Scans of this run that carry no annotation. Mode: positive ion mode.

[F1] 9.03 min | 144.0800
84.1149, 22 | 84.9809, 4 | 98.1024, 39 | 99.0369, 13 | 100.1221, 5
100.9880, 16 | 102.0784, 15 | 103.0540, 3 | 109.1408, 7 | 111.0634, 10
112.0726, 100 | 112.9547, 6 | 113.9843, 3 | 114.9958, 8 | 116.1494, 30
126.1583, 31 | 127.0381, 40 | 129.1326, 4

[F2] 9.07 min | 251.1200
190.9586, 5 | 205.0308, 9 | 207.1812, 6 | 209.1167, 5 | 219.0357, 22
223.0218, 100 | 233.1699, 15 | 236.9884, 4

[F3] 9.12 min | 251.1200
191.0207, 7 | 205.1265, 9 | 207.1075, 5 | 209.0740, 4 | 219.0569, 19
223.0371, 100 | 233.1647, 14

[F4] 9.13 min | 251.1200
191.0457, 4 | 205.1076, 8 | 207.1498, 6 | 219.0074, 21 | 223.0125, 100
233.1588, 11

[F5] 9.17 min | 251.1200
190.9648, 4 | 204.9829, 9 | 207.1058, 5 | 209.0892, 4 | 218.9823, 21
222.9672, 100 | 233.1181, 11 | 237.0536, 4

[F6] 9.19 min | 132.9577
86.1043, 59 | 87.0731, 41 | 88.0240, 8 | 88.9323, 100 | 89.9911, 6
101.0482, 93 | 119.0684, 4

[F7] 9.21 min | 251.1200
191.0945, 5 | 204.9241, 7 | 207.0899, 4 | 209.0345, 3 | 219.0074, 18
222.9908, 100 | 233.1952, 10

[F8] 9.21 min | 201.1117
101.1106, 4 | 111.0539, 27 | 129.0733, 94 | 147.0583, 6 | 155.0542, 6
169.0080, 7 | 171.0260, 4 | 173.0889, 5 | 183.0794, 100

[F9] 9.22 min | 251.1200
191.0125, 5 | 204.9717, 8 | 206.1499, 3 | 207.0879, 4 | 218.9646, 19
223.0016, 100 | 233.1222, 12

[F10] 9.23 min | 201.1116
111.1009, 24 | 129.0997, 80 | 147.0591, 6 | 155.0651, 5 | 169.0383, 7
171.0085, 3 | 173.0801, 4 | 183.1075, 100

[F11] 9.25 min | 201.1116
101.0684, 4 | 111.0737, 28 | 129.0835, 88 | 147.0991, 7 | 155.0385, 5
169.0354, 7 | 171.0121, 4 | 173.0699, 3 | 183.0892, 100

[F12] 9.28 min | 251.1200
191.0504, 4 | 205.0727, 10 | 207.0244, 5 | 209.0548, 4 | 218.9944, 19
223.0336, 100 | 233.1111, 11

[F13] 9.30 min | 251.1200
190.9863, 5 | 205.0444, 13 | 207.0171, 5 | 209.0479, 3 | 219.0219, 20
223.0271, 100 | 233.1124, 12

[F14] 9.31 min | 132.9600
86.1126, 8 | 87.0168, 11 | 88.9394, 100 | 90.0455, 4 | 100.9752, 22
105.0675, 8

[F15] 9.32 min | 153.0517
93.0767, 12 | 95.0994, 5 | 107.0846, 11 | 111.1297, 12 | 121.0687, 100
123.0138, 4 | 125.1159, 42 | 135.0599, 72 | 136.0600, 4 | 139.0186, 6

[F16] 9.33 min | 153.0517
97.1200, 6 | 107.1105, 13 | 109.1337, 7 | 111.1374, 12 | 121.0469, 100
123.0532, 3 | 125.1120, 40 | 135.0781, 80 | 136.0694, 3 | 139.1074, 6

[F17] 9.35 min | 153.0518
93.1122, 9 | 97.1092, 4 | 107.0955, 12 | 121.0455, 100 | 123.0835, 3
125.0841, 35 | 135.0724, 80 | 136.0130, 4 | 139.0627, 8

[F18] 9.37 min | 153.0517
83.1145, 6 | 93.1137, 9 | 97.1300, 5 | 109.0189, 6 | 121.0117, 100
123.0209, 4 | 125.0640, 33 | 135.0546, 81 | 139.1425, 7

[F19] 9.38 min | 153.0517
95.1014, 5 | 97.1233, 5 | 107.0870, 12 | 109.1311, 8 | 111.0787, 14
121.0249, 100 | 125.1374, 34 | 135.0453, 76 | 136.0496, 4 | 138.9508, 9

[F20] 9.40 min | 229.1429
111.1060, 7 | 129.1030, 40 | 147.1495, 44 | 193.1199, 11 | 197.0515, 10
200.9629, 6 | 211.1443, 100 | 211.8913, 4

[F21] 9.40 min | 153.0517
93.0749, 9 | 109.0981, 6 | 121.0480, 100 | 123.0892, 4 | 125.0676, 30
135.0968, 72 | 139.0321, 7

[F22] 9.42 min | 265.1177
136.1434, 7 | 147.1177, 12 | 219.1302, 13 | 223.0517, 5 | 237.0488, 6
247.1969, 100

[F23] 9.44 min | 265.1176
136.1802, 6 | 147.1667, 12 | 219.1498, 11 | 223.0907, 6 | 237.0753, 6
247.2696, 100

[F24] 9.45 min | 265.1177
136.1379, 7 | 147.1035, 12 | 219.1505, 12 | 220.1467, 3 | 223.0621, 6
237.0507, 7 | 247.1987, 100

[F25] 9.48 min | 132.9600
87.0656, 14 | 89.0324, 100 | 90.1083, 4 | 101.0652, 51 | 105.1078, 16
115.1440, 4

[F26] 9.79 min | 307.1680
163.1336, 4 | 181.0930, 12 | 199.0134, 100 | 220.2089, 3 | 223.0735, 4
247.2299, 9 | 248.1415, 14 | 249.0646, 5 | 251.1926, 4 | 257.2369, 7
261.1781, 7 | 262.1983, 4 | 263.1716, 25 | 271.2399, 4 | 275.1048, 73
275.8144, 4 | 277.0364, 4 | 279.2647, 4 | 289.2356, 32

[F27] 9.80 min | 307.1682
163.0799, 3 | 180.9964, 12 | 198.9553, 100 | 247.1100, 4 | 248.0558, 9
261.1280, 6 | 263.1040, 17 | 271.1948, 3 | 275.0837, 47 | 277.1432, 5
289.2210, 22

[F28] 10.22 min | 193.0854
91.0602, 7 | 93.1047, 15 | 105.1042, 8 | 107.1079, 8 | 119.1324, 14
121.0849, 16 | 123.1069, 3 | 129.1164, 3 | 131.0838, 5 | 133.0653, 8
147.0937, 49 | 148.1512, 3 | 149.0710, 36 | 151.0465, 33 | 157.1000, 4
161.0211, 8 | 163.0816, 4 | 165.0639, 100 | 175.0416, 50

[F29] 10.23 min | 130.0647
72.0893, 4 | 74.0405, 100 | 86.0735, 41 | 86.9752, 65 | 88.0642, 26
99.0521, 12 | 101.0023, 5 | 102.0905, 100 | 103.0987, 21 | 112.0747, 63
113.0885, 16

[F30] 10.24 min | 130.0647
58.0401, 6 | 70.0809, 7 | 84.0733, 100 | 85.0666, 12 | 86.0506, 7
87.0812, 34 | 98.1326, 14 | 99.1195, 10 | 100.0855, 7 | 102.1255, 47
112.0847, 26

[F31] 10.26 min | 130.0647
74.0458, 61 | 84.0827, 100 | 84.9977, 11 | 86.0638, 11 | 86.9866, 32
98.0914, 17 | 99.0771, 5 | 101.1156, 5 | 112.1512, 26

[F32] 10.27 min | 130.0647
84.0850, 100 | 86.0563, 6 | 86.9891, 23 | 98.1361, 22 | 102.0731, 43
103.1302, 5 | 112.1530, 21

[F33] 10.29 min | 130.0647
72.0703, 8 | 85.0746, 33 | 86.0342, 52 | 87.0550, 100 | 88.1208, 63
89.0590, 6 | 98.1034, 39 | 99.0954, 19 | 100.0545, 10 | 101.0513, 8
103.0805, 30 | 110.0844, 6 | 112.0947, 89 | 115.8995, 8

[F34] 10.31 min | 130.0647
84.0806, 100 | 85.0526, 6 | 87.0777, 35 | 88.1163, 8 | 98.1320, 13
101.1271, 4 | 102.0842, 34 | 113.0621, 12

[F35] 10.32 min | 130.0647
58.0395, 4 | 84.0612, 100 | 85.0119, 12 | 87.0453, 38 | 88.1105, 13
102.0796, 44 | 103.1250, 6 | 112.0786, 26 | 113.1515, 11

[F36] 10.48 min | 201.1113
111.1027, 24 | 129.0664, 83 | 147.0628, 6 | 159.1439, 4 | 169.1801, 8
173.1961, 9 | 183.1137, 100

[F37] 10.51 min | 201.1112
111.0808, 30 | 129.0877, 94 | 147.0596, 7 | 159.0891, 4 | 165.0953, 3
169.1448, 9 | 173.0754, 7 | 183.0734, 100

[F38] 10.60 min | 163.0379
107.1223, 14 | 121.0754, 5 | 131.0608, 18 | 133.0439, 100 | 134.0050, 7
135.0634, 29 | 145.0570, 6 | 149.1790, 9

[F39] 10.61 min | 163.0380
89.0683, 3 | 107.1131, 12 | 121.1300, 7 | 131.0089, 13 | 133.1076, 100
134.1207, 6 | 135.0646, 23 | 145.1444, 5 | 149.0714, 8

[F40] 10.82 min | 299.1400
198.1203, 5 | 211.1376, 5 | 212.1578, 5 | 225.1620, 4 | 226.1766, 8
238.2159, 7 | 239.2083, 13 | 240.1949, 15 | 253.1995, 5 | 254.1964, 18
255.2264, 11 | 256.2212, 5 | 257.2214, 12 | 269.3020, 3 | 271.2172, 100
272.2092, 3 | 281.2191, 8 | 282.2080, 16 | 284.1839, 25

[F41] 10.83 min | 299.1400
198.1341, 5 | 211.1883, 5 | 212.1679, 5 | 225.1692, 5 | 226.1586, 9
227.1643, 3 | 238.1976, 7 | 239.1926, 15 | 240.2078, 18 | 253.1991, 5
254.2035, 18 | 255.2476, 12 | 256.2297, 6 | 257.2312, 14 | 269.1534, 3
271.2270, 100 | 272.2118, 5 | 281.2290, 8 | 282.2234, 16 | 284.2074, 26

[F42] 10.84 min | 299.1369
198.0970, 6 | 211.1147, 5 | 212.1389, 5 | 225.1276, 6 | 226.1501, 10
227.1212, 5 | 238.1443, 7 | 239.1647, 16 | 240.1601, 19 | 253.1945, 5
254.1603, 19 | 255.1922, 13 | 256.1828, 7 | 257.1823, 15 | 269.2261, 4
271.2220, 100 | 272.1990, 11 | 281.2340, 7 | 282.1937, 17 | 284.1684, 27

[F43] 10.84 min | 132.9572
88.1220, 5 | 88.9685, 58 | 91.1055, 5 | 101.0379, 48 | 105.0915, 100
106.0612, 4

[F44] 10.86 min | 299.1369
198.1290, 5 | 211.1526, 5 | 212.1639, 6 | 225.1566, 6 | 226.1341, 12
227.1870, 5 | 238.2282, 7 | 239.1639, 18 | 240.1844, 21 | 241.1584, 3
253.2249, 5 | 254.1936, 14 | 255.2029, 18 | 256.1917, 8 | 257.2128, 17
269.2184, 5 | 271.2285, 100 | 272.2051, 13 | 281.2411, 7 | 282.2028, 18
283.2506, 3 | 284.2193, 27 | 285.2040, 4

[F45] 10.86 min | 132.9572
87.1055, 10 | 89.0203, 63 | 93.0988, 4 | 101.0831, 58 | 105.1427, 100
106.1295, 4

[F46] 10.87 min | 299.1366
198.1029, 8 | 211.1378, 5 | 212.1272, 6 | 225.1522, 6 | 226.1747, 13
227.1754, 6 | 238.2023, 8 | 239.1815, 20 | 240.1911, 21 | 253.2249, 5
254.2009, 17 | 255.2186, 17 | 256.1916, 8 | 257.1748, 18 | 269.1799, 4
271.2372, 100 | 272.2454, 13 | 281.2545, 8 | 282.2020, 16 | 283.1631, 3
284.2041, 28 | 285.2060, 3

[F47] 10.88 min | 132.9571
86.1115, 6 | 87.0164, 8 | 88.0291, 4 | 89.0075, 64 | 91.0414, 7
93.0488, 4 | 100.9993, 51 | 105.0977, 100 | 115.0285, 3

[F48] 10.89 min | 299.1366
198.1013, 7 | 211.1167, 5 | 212.1329, 7 | 225.1405, 7 | 226.1344, 13
227.1259, 7 | 238.1788, 7 | 239.1309, 20 | 240.1643, 22 | 253.1731, 5
254.1696, 16 | 255.1949, 17 | 256.1739, 7 | 257.1927, 17 | 269.2159, 4
271.1988, 100 | 272.1995, 11 | 281.2029, 9 | 282.1787, 18 | 284.1599, 28
285.1674, 4

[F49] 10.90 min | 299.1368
198.0933, 6 | 211.0995, 4 | 212.1392, 7 | 225.1643, 7 | 226.1588, 14
227.1379, 5 | 238.1873, 6 | 239.1869, 16 | 240.2055, 23 | 241.1767, 4
253.2479, 5 | 254.2202, 17 | 255.2354, 18 | 256.1953, 7 | 257.1891, 17
269.2409, 3 | 271.2239, 100 | 272.2156, 14 | 281.2525, 8 | 282.1917, 16
283.1801, 3 | 284.1704, 28 | 285.2782, 3

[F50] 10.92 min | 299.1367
198.1145, 5 | 211.1416, 6 | 212.1601, 7 | 225.1546, 7 | 226.1812, 13
227.1608, 5 | 238.1629, 7 | 239.1609, 18 | 240.1910, 21 | 253.2120, 5
254.2161, 16 | 255.2272, 16 | 256.2345, 8 | 257.1660, 17 | 269.2145, 4
271.2208, 100 | 272.1803, 12 | 281.2178, 10 | 282.2077, 14 | 284.1921, 25
285.1698, 5

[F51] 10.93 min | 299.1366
198.1246, 6 | 211.1240, 5 | 212.1347, 7 | 225.1507, 8 | 226.1352, 12
227.1417, 6 | 238.1855, 6 | 239.1666, 18 | 240.1572, 23 | 253.2070, 6
254.1765, 16 | 255.2058, 16 | 256.2306, 6 | 257.1900, 16 | 269.1786, 4
271.2261, 100 | 272.2144, 12 | 281.2325, 10 | 282.1790, 15 | 284.1881, 27
285.1887, 4

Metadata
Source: Homo sapiens
Acquired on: LTQ Orbitrap Velos (Thermo Scientific)
Preparation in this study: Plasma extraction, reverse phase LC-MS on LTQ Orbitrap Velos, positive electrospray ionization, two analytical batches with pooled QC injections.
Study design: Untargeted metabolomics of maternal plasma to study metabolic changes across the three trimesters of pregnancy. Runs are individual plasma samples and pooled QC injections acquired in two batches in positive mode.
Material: maternal plasma
Dataset: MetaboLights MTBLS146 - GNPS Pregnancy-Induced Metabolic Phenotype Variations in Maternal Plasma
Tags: Homo sapiens
